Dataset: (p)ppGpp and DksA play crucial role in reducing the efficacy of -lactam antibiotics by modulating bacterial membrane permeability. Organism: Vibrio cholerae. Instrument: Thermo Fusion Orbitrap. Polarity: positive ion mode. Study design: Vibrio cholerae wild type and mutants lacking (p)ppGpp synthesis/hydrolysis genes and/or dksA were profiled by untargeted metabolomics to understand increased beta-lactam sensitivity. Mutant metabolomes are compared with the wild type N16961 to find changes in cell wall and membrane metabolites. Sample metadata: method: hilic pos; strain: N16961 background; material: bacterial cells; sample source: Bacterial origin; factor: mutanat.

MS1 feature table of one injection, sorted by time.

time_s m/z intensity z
734 306.2720 5.1e3 -
736 434.7466 7.1e3 -
736 75.0554 4.9e3 -
736 544.6558 4.5e3 -
738 304.7480 6.2e3 -
738 368.8620 5.2e3 -
738 332.1624 4.5e3 -
739 160.9014 6.1e4 -
739 270.8287 6.6e3 -
739 125.0962 4.4e3 -
741 149.0234 3.9e4 -
741 136.1050 1.1e4 -
741 348.7850 5.0e3 -
743 392.6517 4.7e3 -
743 86.0602 4.5e3 -
745 380.7070 5.6e3 -
746 374.7438 5.1e3 -
748 247.2268 2.1e4 -
748 300.8117 5.2e3 -
748 474.6030 4.4e3 -
750 289.2738 3.1e4 -
750 175.1329 1.0e4 -
750 276.2533 7.2e3 -
750 360.7093 4.7e3 -
752 118.0945 7.3e3 -
752 269.2476 5.4e3 -
754 293.2880 4.5e4 1
754 195.1227 7.5e3 -
754 127.0867 4.6e3 -
755 200.1281 5.8e3 -
755 372.3191 5.8e3 -
757 608.6357 4.4e3 -
762 199.2056 1.1e4 -
762 120.9663 5.0e3 -
762 253.1800 5.0e3 -
762 610.6329 4.6e3 -
762 328.7356 4.6e3 -
764 347.3157 5.6e3 -
764 221.1384 5.2e3 -
766 141.0053 4.7e3 -
770 158.0125 4.1e4 -
770 472.5765 4.7e3 -
770 248.2302 4.5e3 -
771 582.6115 4.6e3 -
773 408.6262 5.1e3 -
773 340.6855 4.7e3 -
773 378.6809 4.4e3 -
773 538.1625 4.4e3 -
775 658.5420 4.4e3 -
777 203.0855 1.2e4 -
777 195.1227 7.9e3 -
777 684.5656 4.5e3 -
778 205.0859 1.7e4 -
778 278.9556 8.9e3 -
778 394.3470 6.3e3 -
778 374.7439 5.5e3 -
778 392.2878 4.5e3 -
780 99.0806 7.4e3 -
780 246.7897 5.8e3 -
782 398.6731 9.0e3 -
785 544.6559 4.7e3 -
787 469.2771 6.4e3 -
787 125.1074 5.6e3 -
787 289.1412 5.4e3 -
787 294.2912 4.5e3 -
791 158.0125 4.0e4 -
793 310.8203 5.3e3 -
793 596.7035 5.0e3 -
794 276.2533 6.6e3 -
794 534.7030 4.9e3 -
796 376.7880 5.9e3 -
796 572.6771 5.7e3 -
796 360.7091 4.6e3 -
798 203.0811 2.3e4 -
800 226.1590 6.0e3 -
800 398.6441 5.4e3 -
800 182.0319 4.8e3 -
800 538.1629 4.5e3 -
802 141.0053 6.0e3 -
802 209.1536 4.9e3 -
802 347.3156 4.6e3 -
802 166.0517 4.6e3 -
802 612.1819 4.4e3 -
805 195.1227 7.0e3 -
805 326.8515 6.0e3 -
805 408.7410 4.8e3 -
807 268.8314 8.4e3 -
807 137.0459 5.2e3 -
811 268.1041 5.8e3 -
811 436.6472 4.8e3 -
812 195.1228 1.2e4 -
812 263.2494 1.0e4 -
812 146.1652 1.0e4 -
812 308.7719 7.4e3 -
814 74.0966 3.0e4 -
814 266.8392 4.8e3 -
816 484.5559 5.3e3 -
818 270.8849 5.9e3 -
818 351.3299 5.8e3 -
821 181.0285 4.8e4 -
821 102.0551 4.9e3 -
823 610.6332 5.6e3 -
826 167.1067 5.1e3 -
828 127.1230 5.3e3 -
830 320.2796 5.3e3 -
830 113.0710 5.0e3 -
834 408.6262 4.9e3 -
837 167.0485 4.8e3 -
841 174.1125 4.9e3 -
842 195.1225 8.3e3 -
842 98.0714 5.5e3 -
844 114.0663 5.8e3 -
846 149.0234 4.1e4 -
848 94.9297 4.6e4 -
851 420.3191 3.4e4 -
851 199.0390 1.2e4 -
851 334.8646 4.6e3 -
853 122.0813 5.1e4 1
855 138.9195 4.6e3 -
855 460.6264 4.5e3 -
864 195.1226 7.7e3 -
864 332.1624 5.1e3 -
864 246.7896 4.6e3 -
865 71.0857 1.5e4 -
865 421.3223 6.6e3 -
867 508.6793 4.6e3 -
871 345.0871 5.5e3 -
871 252.9189 5.1e3 -
871 176.0926 4.8e3 -
871 221.1384 4.7e3 -
871 143.0816 4.4e3 -
873 107.0704 1.8e4 -
876 169.0374 5.0e3 -
876 248.1856 4.4e3 -
878 406.7435 4.7e3 -
880 376.7880 5.2e3 -
880 608.6355 4.4e3 -
881 165.0509 2.5e4 -
881 172.8514 5.3e3 -
883 195.1225 7.2e3 -
883 167.0485 5.1e3 -
887 274.2459 5.4e3 -
888 289.1412 6.0e3 -
888 366.7250 4.9e3 -
892 136.0618 3.1e4 -
892 113.0710 4.9e3 -
894 146.0812 7.0e3 -
894 486.5533 5.4e3 -
899 263.2493 1.1e4 -
899 132.1496 5.4e3 -
899 368.8621 4.8e3 -
901 127.1118 4.7e3 -
903 174.1601 2.5e4 -
906 484.0763 5.8e3 -
908 276.2534 7.6e3 -
908 126.0550 4.5e3 -
910 139.1118 5.8e4 -
911 217.1071 1.7e4 -
911 127.0754 4.4e3 -
913 134.0635 5.0e3 -
913 310.3105 4.4e3 -
917 195.1227 9.0e3 -
917 572.6772 4.6e3 -
919 201.0264 6.2e3 -
919 306.2720 5.1e3 -
919 508.6791 4.4e3 -
920 510.6768 4.5e3 -
920 153.0911 4.4e3 -
922 366.7307 5.6e3 -
922 113.0710 5.4e3 -
922 658.5417 4.6e3 -
924 584.6094 5.1e3 -
926 560.6302 4.4e3 -
927 538.1624 5.7e3 -
927 360.7094 5.0e3 -
929 85.1013 2.5e4 -
929 89.0598 8.8e3 -
929 195.1227 8.1e3 -
929 448.1171 4.8e3 -
933 99.1169 8.7e3 -
935 115.0948 5.0e4 -
938 195.1225 7.9e3 -
938 137.0458 4.6e3 -
942 450.7206 5.0e3 -
942 109.1013 4.7e3 -
943 188.1281 5.1e3 -
945 94.9297 4.2e4 -
945 149.0234 4.0e4 -
945 98.0714 4.5e3 -
945 544.6563 4.4e3 -
947 310.8202 4.5e3 -
947 608.6354 4.5e3 -
947 284.8054 4.4e3 -
949 183.0615 1.1e4 -
950 195.1227 9.8e3 -
950 546.6534 5.9e3 -
952 172.1526 6.3e3 -
952 118.0686 5.1e3 -
954 468.5818 5.3e3 -
956 253.2163 4.8e3 -
958 124.0244 6.5e3 -
958 253.1799 4.7e3 -
959 484.6530 4.9e3 -
961 195.1225 6.2e3 -
963 79.0214 2.3e4 -
963 173.0921 4.5e3 -
965 196.9524 1.3e4 -
965 180.1594 1.3e4 -
965 256.1908 5.8e3 -
966 457.2717 6.9e3 -
968 596.7036 4.6e3 -
970 484.5560 4.9e3 -
970 169.0374 4.5e3 -
972 86.0602 6.0e3 -
972 262.9780 5.3e3 -
972 158.0965 5.2e3 -
972 347.3158 4.5e3 -
974 278.9518 1.3e4 -
974 195.1227 8.3e3 -
974 266.8392 4.9e3 -
975 158.0125 5.1e4 -
975 241.2162 8.6e3 -
977 486.5533 4.6e3 -
979 293.1960 5.0e3 -
979 538.1630 4.5e3 -
981 175.1329 1.1e4 -
981 263.2494 9.7e3 -
981 318.8428 7.3e3 -
982 276.2534 6.3e3 -
982 226.1591 6.3e3 -
984 286.2378 6.8e3 -
984 170.1176 4.8e3 -
984 137.1073 4.5e3 -
986 294.9294 2.1e4 -
986 127.0867 4.9e3 -
986 334.8647 4.6e3 -
986 286.7766 4.5e3 -
988 257.2476 9.2e3 -
988 406.7436 5.7e3 -
989 466.1485 5.4e3 -
991 200.1726 1.2e4 -
993 362.7145 5.2e3 -
993 302.7458 5.0e3 -
993 280.2759 5.0e3 -
995 139.0503 9.6e3 -
995 195.1227 9.6e3 -
995 237.1849 4.6e3 -
997 468.5819 4.5e3 -
1000 144.1020 4.6e3 -
1002 185.1172 6.1e3 -
1002 145.0972 4.6e3 -
1002 199.1329 4.5e3 -
1005 167.1067 6.4e3 -
1005 145.1336 5.0e3 -
1005 284.7795 4.8e3 -
1005 562.6274 4.4e3 -
1007 200.0230 6.1e4 -
1011 234.1337 7.6e3 -
1011 160.0455 6.5e3 -
1013 163.1329 6.6e4 -
1013 270.8106 5.0e3 -
1014 174.1125 4.8e3 -
1016 467.1404 5.9e3 -
1018 175.1329 8.3e3 -
1020 172.1696 4.9e3 -
1021 144.9275 1.1e4 -
1021 138.9195 6.5e3 -
1023 255.2319 1.3e4 -
1023 195.1228 8.7e3 -
1023 302.8687 4.5e3 -
1025 259.2129 9.4e3 -
1025 570.6798 5.0e3 -
1027 334.8646 5.0e3 -
1027 176.0928 4.5e3 -
1028 142.0350 1.3e4 -
1028 98.9755 1.3e4 -
1028 263.2493 7.5e3 -
1028 360.7170 4.6e3 -
1030 94.9297 4.1e4 -
1030 169.1223 8.3e3 -
1030 546.6532 4.6e3 -
1030 217.0496 4.4e3 -
1032 467.1405 7.7e3 -
1032 484.5560 4.5e3 -
1034 355.0116 4.8e3 -
1036 174.1125 4.8e3 -
1036 84.0445 4.6e3 -
1036 115.0885 4.4e3 -
1037 283.2632 5.6e3 -
1043 137.1326 2.8e4 -
1043 429.0890 9.0e3 -
1043 219.1744 6.8e3 -
1043 298.2207 5.4e3 -
1044 109.0761 1.3e4 -
1044 340.6855 5.4e3 -
1044 181.1223 4.6e3 -
1046 79.0214 3.0e4 -
1046 139.0754 1.3e4 -
1046 158.9965 1.2e4 -
1046 304.7480 5.1e3 -
1046 546.6535 5.0e3 -
1046 450.7206 4.8e3 -
1046 135.1169 4.5e3 -
1048 173.1172 5.2e3 -
1050 297.1688 1.4e4 -
1050 195.1228 9.6e3 -
1050 145.0972 4.5e3 -
1051 483.0760 1.7e4 -
1051 263.2489 6.8e3 -
1051 126.0550 5.2e3 -
1051 376.7880 4.8e3 -
1053 151.1118 7.2e3 -
1055 447.1166 2.5e4 -
1057 158.0965 5.3e3 -
1059 136.0216 2.6e4 -
1059 111.0805 9.0e3 -
1059 144.0656 5.6e3 -
1059 236.1129 4.4e3 -
1060 143.1067 1.1e4 -
1060 213.1849 8.0e3 -
1060 75.0554 6.8e3 -
1060 345.0871 6.2e3 -
1064 111.1169 1.7e4 -
1064 484.0763 6.2e3 -
1064 289.1412 4.7e3 -
1064 201.1485 4.6e3 -
1066 272.2585 5.9e3 -
1067 565.9114 5.6e3 -
1069 94.9297 4.0e4 -
1069 124.0394 3.3e4 -
1069 136.0757 6.9e3 -
1069 263.2491 5.8e3 -
1069 320.8399 4.4e3 -
1071 197.0008 1.1e4 -
1071 466.1488 6.7e3 -
1071 102.0551 5.4e3 -
1075 155.9743 1.9e4 -
1075 448.1169 6.9e3 -
1075 547.9008 5.6e3 -
1076 127.1231 6.6e3 -
1076 118.0686 6.1e3 -
1076 368.8621 5.5e3 -
1078 160.9014 4.6e4 -
1078 171.1380 1.5e4 -
1078 199.0012 8.7e3 -
1078 173.9848 7.3e3 -
1078 128.0707 6.0e3 -
1080 176.0230 1.2e4 -
1082 199.1693 5.8e4 -
1082 177.0071 1.3e4 -
1082 288.2250 1.3e4 -
1082 561.9171 6.7e3 -
1082 127.0754 5.8e3 -
1082 538.1628 4.9e3 -
1082 570.6798 4.7e3 -
1083 153.1274 1.7e4 -
1083 83.0857 7.2e3 -
1083 227.2006 6.8e3 -
1083 141.0911 6.4e3 -
1083 209.1536 6.0e3 -
1083 276.2533 5.6e3 -
1083 262.9780 5.2e3 -
1085 234.2428 1.1e4 -
1085 217.2162 7.2e3 -
1085 221.1384 5.1e3 -
1087 155.1431 8.1e3 -
1087 253.2163 5.9e3 -
1087 123.1169 5.7e3 -
1087 252.9189 4.8e3 -
1087 450.7206 4.6e3 -
1087 163.0390 4.6e3 -
1089 217.1799 5.0e3 -
1090 125.0962 7.1e3 -
1092 232.8418 9.1e3 -
1092 197.1536 7.8e3 -
1092 263.2489 7.4e3 -
1092 276.8316 6.9e3 -
1094 136.0216 2.7e4 -
1094 152.1282 1.0e4 -
1094 133.0860 9.4e3 -
1096 184.0455 2.1e4 -
1096 195.1227 8.5e3 -
1096 173.1172 5.6e3 -
1096 116.9860 5.5e3 -
1096 225.1849 4.5e3 -
1098 219.0176 1.2e4 -
1098 81.0700 9.7e3 -
1098 109.1013 6.7e3 -
1098 202.0561 5.9e3 -
1098 183.1380 5.4e3 -
1099 207.1744 8.1e3 -
1099 334.7903 5.0e3 -
1101 611.1849 4.6e3 -
1103 221.1536 8.5e3 -
1103 164.1363 8.3e3 -
1105 187.1264 6.9e3 -
1106 466.1398 2.3e4 -
1106 73.0649 7.7e3 -
1106 155.1067 7.6e3 -
1108 287.2217 6.4e4 -
